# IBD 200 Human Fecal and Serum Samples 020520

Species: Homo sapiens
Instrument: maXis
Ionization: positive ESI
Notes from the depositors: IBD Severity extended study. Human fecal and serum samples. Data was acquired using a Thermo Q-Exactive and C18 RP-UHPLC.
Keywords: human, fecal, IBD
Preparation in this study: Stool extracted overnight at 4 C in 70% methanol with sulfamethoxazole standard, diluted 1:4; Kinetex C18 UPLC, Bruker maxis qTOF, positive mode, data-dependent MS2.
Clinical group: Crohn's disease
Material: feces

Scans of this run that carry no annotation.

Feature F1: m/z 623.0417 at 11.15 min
strong (>30%): 226.950 540.007
medium (5-30%): 80.951 90.977 123.041 158.965 163.073 193.086 209.082 216.920 218.919 291.941 309.165 311.151 476.001 477.986 541.009 558.013

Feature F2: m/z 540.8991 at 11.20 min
strong (>30%): 200.953 336.930
medium (5-30%): 123.042 137.058 158.967 195.099 197.080 211.098 226.950 251.126 253.103 293.136 295.123 307.149 409.215 413.176 538.275 539.270

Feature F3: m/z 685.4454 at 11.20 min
strong (>30%): 226.952 685.436
medium (5-30%): 103.013 123.041 158.964 197.080 200.952 211.092 216.922 227.953 237.110 293.169 311.148 327.177 387.180 495.253 683.586 683.630

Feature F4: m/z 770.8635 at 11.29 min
strong (>30%): 226.952 362.924
medium (5-30%): 90.976 123.041 137.061 158.964 179.066 185.209 193.085 195.099 200.953 227.956 290.943 293.138 294.941 352.176 363.930 430.913

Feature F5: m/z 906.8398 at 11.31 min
strong (>30%): 226.952 362.929 430.911
medium (5-30%): 90.977 123.043 158.965 197.078 200.954 209.079 216.923 223.093 237.108 271.118 294.943 298.974 336.926 352.899 354.895

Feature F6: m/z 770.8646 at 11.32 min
strong (>30%): 226.951
medium (5-30%): 90.980 137.058 158.964 200.954 209.078 216.923 227.955 231.063 237.112 251.129 267.121 294.942 362.928 425.210 430.916 767.423 768.733

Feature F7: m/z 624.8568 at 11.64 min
strong (>30%): 622.028
medium (5-30%): 216.923 226.953 540.003 623.033
weak (<5%): 123.043 158.965 200.952 295.152 331.956 373.963 393.969 413.974 455.992 475.995 477.989 541.013 558.019

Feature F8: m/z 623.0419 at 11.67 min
strong (>30%): 158.964 216.922 226.951 477.986 540.011 623.035
medium (5-30%): 90.977 200.954 218.918 225.073 292.919 331.955 352.895 393.971 415.971 455.996 475.987 558.017

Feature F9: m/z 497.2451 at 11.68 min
strong (>30%): 90.977 123.043 158.964 226.951
medium (5-30%): 121.064 132.987 138.060 158.942 165.052 179.070 181.085 209.077 237.117 265.110 309.144 318.785 366.152 497.248

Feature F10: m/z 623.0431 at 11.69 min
strong (>30%): 158.965 216.924 226.952 477.992 540.004 623.035
medium (5-30%): 90.976 123.042 137.057 197.079 200.956 237.105 323.147 352.893 393.969 455.986 558.014 621.364

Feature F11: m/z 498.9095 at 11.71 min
strong (>30%): 158.965 226.952
medium (5-30%): 90.977 137.058 177.090 181.084 228.961 237.109 295.154 497.232 497.262
weak (<5%): 83.060 123.043 195.098 253.101 307.152 367.178 496.254

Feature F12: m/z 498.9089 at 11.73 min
strong (>30%): 158.965 226.952
medium (5-30%): 90.977 123.042 181.084 193.083 237.110 362.924 497.273
weak (<5%): 83.062 153.052 163.070 177.088 197.082 223.093 227.954 307.151 367.173

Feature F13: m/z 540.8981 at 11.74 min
strong (>30%): 200.952
medium (5-30%): 123.041 209.082 216.924 223.092 226.955 237.111 251.126 253.103 253.144 279.120 293.140 295.153 311.298 336.926 367.179 539.273
weak (<5%): 221.110

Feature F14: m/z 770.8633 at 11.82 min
strong (>30%): 226.952 362.927
medium (5-30%): 90.974 123.041 158.966 181.080 200.952 216.923 221.120 227.956 237.111 239.088 281.140 294.944 296.153 367.188 430.913 767.726

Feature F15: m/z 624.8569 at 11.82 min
strong (>30%): 622.028
medium (5-30%): 226.952 477.993 540.007 623.029
weak (<5%): 90.977 123.044 158.966 216.923 218.923 295.146 323.151 331.960 413.978 455.985 475.996 541.005 558.013

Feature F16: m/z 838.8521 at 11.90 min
strong (>30%): 226.952 362.929 430.911
medium (5-30%): 123.042 132.984 158.964 235.133 256.963 294.944 298.970 336.929 352.893 366.958 404.921 420.882 498.905 566.889 634.868

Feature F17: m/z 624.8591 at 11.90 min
strong (>30%): 622.029
medium (5-30%): 226.952 540.004 623.033
weak (<5%): 90.978 123.043 158.964 195.100 200.952 211.088 216.925 237.110 351.960 393.972 455.981 475.993 477.988 558.013

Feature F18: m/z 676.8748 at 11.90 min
strong (>30%): 200.952 336.927
medium (5-30%): 64.977 123.041 158.966 167.033 195.103 221.118 226.955 237.119 238.947 381.189 404.913 420.880 557.485 613.552 673.512 674.570

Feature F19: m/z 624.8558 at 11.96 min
strong (>30%): 622.028
medium (5-30%): 216.924 226.952 540.003 623.032
weak (<5%): 90.978 123.041 137.059 158.964 200.955 237.111 251.128 331.951 455.988 475.993 477.983 541.010 558.017

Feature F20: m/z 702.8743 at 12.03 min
strong (>30%): 226.953
medium (5-30%): 90.977 123.041 137.058 158.964 200.955 203.026 227.959 294.940 362.928 430.917 700.598
weak (<5%): 164.081 195.100 216.918 223.098 237.108 337.231

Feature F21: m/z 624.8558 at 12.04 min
strong (>30%): 622.028
medium (5-30%): 216.923 226.952 475.993 540.008 623.033
weak (<5%): 90.979 123.043 158.964 181.084 200.951 393.974 413.981 415.974 455.990 478.001 541.010 558.012

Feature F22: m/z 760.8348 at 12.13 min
strong (>30%): 216.924 226.951
medium (5-30%): 90.976 123.045 137.058 158.963 200.951 218.920 247.140 310.172 336.927 352.903 354.893 362.927 420.889 422.877 430.910 757.642

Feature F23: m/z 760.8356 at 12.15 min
strong (>30%): 216.924 226.952
medium (5-30%): 123.042 158.966 195.098 200.948 283.129 311.148 352.897 354.894 362.926 420.886 422.889 423.191 430.913 556.859
weak (<5%): 253.107 757.406

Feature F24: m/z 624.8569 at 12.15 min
strong (>30%): 622.027
medium (5-30%): 216.923 226.951 477.991 540.006 623.031
weak (<5%): 90.977 123.042 158.965 181.081 197.080 200.952 218.919 237.113 393.967 413.973 475.990 558.020

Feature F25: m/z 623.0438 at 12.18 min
strong (>30%): 90.977 158.966 216.921 226.953 540.005
medium (5-30%): 123.043 137.059 200.954 331.955 352.897 393.976 413.976 415.975 455.986 475.993 477.992 558.021 621.415

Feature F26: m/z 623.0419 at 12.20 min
strong (>30%): 226.951 477.989 540.005 558.015
medium (5-30%): 90.976 158.968 200.953 216.922 277.105 295.152 373.963 379.177 415.971 455.981 475.995 541.013 621.321 621.391

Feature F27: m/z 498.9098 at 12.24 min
strong (>30%): 158.965 226.952
medium (5-30%): 90.977 123.041 362.921 497.268
weak (<5%): 95.047 137.055 179.069 181.084 227.956 237.109 253.143 291.169 295.156 311.143 367.173 497.247

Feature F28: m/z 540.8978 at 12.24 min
strong (>30%): 200.953
medium (5-30%): 123.043 181.083 205.042 223.093 226.952 237.109 251.124 268.941 295.157 336.927 483.251 539.285
weak (<5%): 164.079 239.087 310.175 367.211 538.291

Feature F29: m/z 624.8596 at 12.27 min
strong (>30%): 622.028
medium (5-30%): 216.922 226.953 540.006 623.032
weak (<5%): 90.977 123.042 158.964 181.085 200.955 218.920 393.975 415.974 455.994 475.988 477.988 541.001 558.021

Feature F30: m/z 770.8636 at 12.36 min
strong (>30%): 226.953 362.927
medium (5-30%): 90.977 123.041 158.966 179.067 193.088 200.950 216.923 218.921 237.112 293.141 294.940 295.155 298.971 336.921 430.913 698.497
